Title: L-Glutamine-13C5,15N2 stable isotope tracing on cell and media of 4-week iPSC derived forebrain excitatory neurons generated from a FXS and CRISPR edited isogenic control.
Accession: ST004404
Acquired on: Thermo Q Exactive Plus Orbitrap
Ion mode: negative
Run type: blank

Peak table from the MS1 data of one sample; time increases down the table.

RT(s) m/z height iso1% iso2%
448 199.062 1.8e5 - -
448 96.008 1.6e5 - -
448 113.034 1.4e5 - -
448 379.136 1.4e5 19 -
448 143.070 1.4e5 - -
448 102.018 1.4e5 - -
448 195.050 1.2e5 - -
448 282.034 1.2e5 - -
448 269.116 1.2e5 - -
448 390.982 1.1e5 - -
448 167.056 1.0e5 - -
448 141.030 9.9e4 - -
448 231.100 9.2e4 - -
448 238.073 7.2e4 - -
448 238.128 6.9e4 - -
448 229.049 6.7e4 - -
448 233.104 6.6e4 - -
448 294.111 6.5e4 - -
448 270.111 6.1e4 - -
448 286.106 6.0e4 - -
448 248.079 6.0e4 - -
448 319.007 3.6e5 18 46
448 607.203 1.6e5 28 -
448 306.100 1.0e5 - -
448 472.185 7.2e4 - -
449 158.081 4.2e5 - -
449 340.060 3.8e5 - -
449 164.835 3.2e5 - -
449 147.029 3.2e5 - -
449 318.010 1.5e5 - -
449 629.186 7.2e4 - -
449 380.088 7.1e4 - -
449 237.062 6.0e4 - -
449 455.977 5.0e4 - -
449 381.085 2.3e5 10 -
449 563.231 1.8e5 - -
451 470.170 5.3e5 15 -
451 201.801 1.7e5 - -
451 396.021 1.6e5 - -
451 398.018 1.3e5 - -
